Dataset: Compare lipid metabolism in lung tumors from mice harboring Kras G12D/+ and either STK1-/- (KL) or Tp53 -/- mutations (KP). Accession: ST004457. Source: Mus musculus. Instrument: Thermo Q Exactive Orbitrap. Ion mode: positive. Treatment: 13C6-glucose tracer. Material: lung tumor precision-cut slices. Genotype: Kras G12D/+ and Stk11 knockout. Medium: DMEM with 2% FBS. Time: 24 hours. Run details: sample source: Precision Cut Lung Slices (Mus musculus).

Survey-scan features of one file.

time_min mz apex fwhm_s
12.89 946.718 6.8e6 5
12.89 817.687 6.1e6 7
12.89 595.561 4.6e6 6
12.89 823.708 3.8e6 6
12.89 708.556 3.2e6 9
12.89 821.701 3.0e6 7
12.89 818.566 9.7e5 8
12.90 597.568 5.5e6 6
12.90 601.582 2.9e6 5
12.90 594.558 2.0e6 6
12.90 591.548 1.6e6 6
12.90 1356.910 1.1e6 8
12.90 568.551 1.1e6 7
12.90 1529.235 9.6e5 5
12.91 561.528 3.7e6 5
12.91 566.544 3.2e6 6
12.91 592.490 3.0e6 7
12.91 580.606 1.1e6 6
12.91 1532.255 1.0e6 6
12.91 520.508 9.4e5 27
12.92 834.653 1.1e7 8
12.92 562.531 7.0e6 5
12.92 564.538 6.2e6 5
12.92 599.575 4.8e6 6
12.92 570.508 4.5e6 6
12.92 558.518 3.9e6 4
12.92 596.564 3.0e6 6
12.92 593.554 2.8e6 5
12.92 592.551 1.6e6 5
12.92 849.624 1.5e6 7
12.92 605.454 1.2e6 7
12.92 578.600 9.8e5 4
12.93 589.480 8.1e6 6
12.93 560.524 5.5e6 6
12.93 559.521 2.7e6 6
12.93 556.511 2.4e6 5
12.93 557.514 1.8e6 5
12.93 582.613 1.2e6 5
12.93 783.600 1.2e6 5
12.93 622.540 1.2e6 4
12.93 603.588 9.6e5 4
12.93 1339.882 6.9e6 8
12.93 804.590 2.4e6 16
12.93 555.507 1.7e6 6
12.93 820.584 1.2e6 7
12.93 911.824 9.1e5 14
12.94 971.789 8.0e6 14
12.94 984.774 1.5e6 4
12.95 573.487 2.0e6 7
12.95 828.692 1.6e6 5
12.95 994.717 1.2e6 6
12.95 744.604 9.8e5 7
12.95 775.594 9.1e5 6
12.96 974.799 9.3e6 14
12.96 862.632 4.2e6 7
12.96 865.710 3.2e6 14
12.96 618.581 3.1e6 6
12.96 664.559 2.8e6 6
12.96 760.620 2.4e6 7
12.96 954.723 2.2e6 5
12.96 600.570 2.0e6 6
12.96 926.728 1.3e6 12
12.96 591.517 1.2e6 6
12.97 666.505 1.0e7 6
12.97 874.767 1.0e7 15
12.97 626.513 9.3e6 5
12.97 673.590 5.2e6 6
12.97 667.570 3.0e6 6
12.97 926.789 2.4e6 13
12.97 679.469 1.9e6 5
12.97 834.713 1.4e6 5
12.97 790.575 1.4e6 9
12.97 915.667 1.1e6 5
12.97 637.459 1.0e6 5
12.97 507.477 9.9e5 6
12.98 621.485 7.2e6 6
12.98 669.577 5.0e6 5
12.98 640.602 1.6e6 14
12.98 682.479 1.5e6 5
12.98 703.574 1.4e6 23
12.98 630.618 9.5e5 6
12.99 623.503 1.1e7 5
12.99 864.707 5.1e6 12
12.99 590.514 3.0e6 5
12.99 668.573 2.9e6 5
12.99 581.492 2.8e6 5
12.99 666.566 1.9e6 3
12.99 665.562 1.9e6 6
12.99 826.632 1.7e6 7
12.99 804.626 1.2e6 7
12.99 718.599 1.1e6 4
12.99 970.785 1.1e7 15
12.99 817.641 8.9e6 9
12.99 772.585 5.6e6 10
12.99 890.780 2.8e6 12
12.99 846.600 2.1e6 6
12.99 868.723 1.0e6 14
13.00 888.647 3.5e6 7
13.00 928.735 2.0e6 13
13.00 580.566 9.1e5 3
